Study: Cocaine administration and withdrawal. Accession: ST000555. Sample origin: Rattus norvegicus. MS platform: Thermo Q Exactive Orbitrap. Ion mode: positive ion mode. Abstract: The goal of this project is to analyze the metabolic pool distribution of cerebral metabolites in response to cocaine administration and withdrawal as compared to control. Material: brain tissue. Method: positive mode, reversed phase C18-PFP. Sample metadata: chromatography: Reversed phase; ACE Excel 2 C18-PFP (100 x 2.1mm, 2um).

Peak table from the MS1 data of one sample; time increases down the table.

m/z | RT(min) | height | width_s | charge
946.5 | 6.10 | 3.6e4 | 5 | 1
872.5 | 6.10 | 3.6e4 | 8 | 1
275.9 | 6.10 | 3.4e4 | 8 | -
376.1 | 6.10 | 3.4e4 | 9 | -
636.2 | 6.10 | 3.3e4 | 15 | -
693.2 | 6.10 | 3.3e4 | 3 | 1
781.4 | 6.10 | 3.2e4 | 8 | -
876.5 | 6.10 | 3.2e4 | 4 | 1
402.2 | 6.10 | 3.1e4 | 12 | -
871.5 | 6.10 | 2.9e4 | 12 | -
682.6 | 6.10 | 2.8e4 | 6 | -
563.5 | 6.10 | 2.8e4 | 9 | -
585.1 | 6.10 | 2.8e4 | 10 | -
526.4 | 6.10 | 2.7e4 | 15 | -
598.2 | 6.11 | 5.8e4 | 6 | 1
606.4 | 6.11 | 4.7e4 | 17 | -
338.4 | 6.12 | 9.0e4 | 4 | 1
200.1 | 6.13 | 8.2e4 | 13 | -
700.2 | 6.14 | 7.8e4 | 5 | 1
268.0 | 6.14 | 4.7e4 | 8 | -
104.3 | 6.16 | 7.8e4 | 5 | -
423.1 | 6.16 | 5.0e4 | 4 | -
697.8 | 6.16 | 3.6e4 | 7 | -
274.1 | 6.17 | 4.3e4 | 10 | -
600.2 | 6.17 | 2.9e4 | 14 | -
368.7 | 6.18 | 3.4e4 | 7 | -
315.1 | 6.18 | 3.1e4 | 7 | -
640.1 | 6.19 | 6.5e4 | 8 | 1
673.4 | 6.19 | 2.9e4 | 6 | -
684.2 | 6.19 | 2.8e4 | 8 | -
254.1 | 6.20 | 4.8e4 | 6 | -
696.4 | 6.20 | 2.8e4 | 5 | 1
300.0 | 6.21 | 5.7e4 | 12 | -
667.3 | 6.21 | 4.4e4 | 16 | -
376.2 | 6.21 | 3.6e4 | 5 | -
289.9 | 6.21 | 2.8e4 | 19 | -
692.2 | 6.22 | 9.2e4 | 12 | -
251.1 | 6.22 | 8.2e4 | 16 | -
668.2 | 6.22 | 6.4e4 | 12 | -
332.9 | 6.22 | 2.7e4 | 9 | -
141.2 | 6.23 | 8.0e4 | 9 | -
274.7 | 6.23 | 5.2e4 | 7 | -
288.7 | 6.23 | 1.1e5 | 6 | -
423.1 | 6.23 | 8.6e4 | 2 | 1
630.2 | 6.23 | 6.8e4 | 4 | 1
297.2 | 6.23 | 4.0e4 | 6 | -
253.0 | 6.23 | 3.2e4 | 14 | -
267.1 | 6.23 | 3.0e4 | 18 | -
311.0 | 6.23 | 2.9e4 | 12 | -
286.2 | 6.24 | 5.3e4 | 6 | -
218.1 | 6.24 | 4.4e4 | 8 | -
279.1 | 6.24 | 4.1e4 | 3 | -
262.9 | 6.24 | 3.7e4 | 13 | -
105.0 | 6.25 | 6.9e4 | 3 | -
332.4 | 6.25 | 3.2e4 | 4 | -
306.9 | 6.25 | 2.9e4 | 4 | -
174.1 | 6.26 | 8.7e4 | 4 | -
313.0 | 6.26 | 3.4e4 | 14 | -
326.0 | 6.26 | 3.1e4 | 4 | -
269.9 | 6.26 | 3.0e4 | 8 | -
172.2 | 6.26 | 1.1e5 | 3 | -
95.5 | 6.26 | 7.8e4 | 5 | -
221.2 | 6.26 | 4.6e4 | 7 | -
306.0 | 6.26 | 3.5e4 | 6 | -
266.0 | 6.26 | 3.3e4 | 12 | -
361.0 | 6.26 | 3.0e4 | 6 | -
296.9 | 6.27 | 3.7e4 | 7 | -
216.2 | 6.27 | 3.6e4 | 12 | -
298.9 | 6.27 | 3.4e4 | 6 | -
292.9 | 6.27 | 3.1e4 | 11 | -
212.0 | 6.28 | 7.6e4 | 6 | -
224.0 | 6.28 | 5.0e4 | 19 | -
281.0 | 6.28 | 4.4e4 | 10 | -
220.1 | 6.28 | 4.1e4 | 15 | -
297.9 | 6.28 | 3.9e4 | 5 | -
282.9 | 6.28 | 3.6e4 | 5 | -
123.2 | 6.28 | 3.3e4 | 14 | -
303.9 | 6.28 | 3.2e4 | 5 | -
252.1 | 6.28 | 3.0e4 | 7 | -
305.0 | 6.28 | 2.9e4 | 9 | -
295.0 | 6.28 | 1.0e5 | 5 | -
132.2 | 6.28 | 9.5e4 | 11 | -
295.8 | 6.28 | 5.4e4 | 7 | -
219.0 | 6.28 | 3.2e4 | 12 | -
236.1 | 6.28 | 2.9e4 | 3 | -
280.0 | 6.29 | 3.4e4 | 13 | -
246.0 | 6.29 | 2.8e4 | 7 | -
308.9 | 6.30 | 3.2e4 | 18 | -
281.9 | 6.30 | 2.8e4 | 10 | -
262.0 | 6.30 | 2.7e4 | 17 | -
223.1 | 6.30 | 5.3e4 | 30 | -
293.9 | 6.30 | 2.9e4 | 15 | -
192.1 | 6.33 | 3.1e4 | 50 | -
309.8 | 6.36 | 3.1e4 | 22 | -
95.5 | 6.38 | 6.1e4 | 7 | -
193.2 | 6.38 | 4.8e4 | 27 | -
211.9 | 6.44 | 3.6e4 | 9 | -
210.8 | 6.47 | 8.0e4 | 25 | -
179.1 | 6.55 | 4.8e4 | 35 | -
96.2 | 6.60 | 5.7e4 | 9 | -
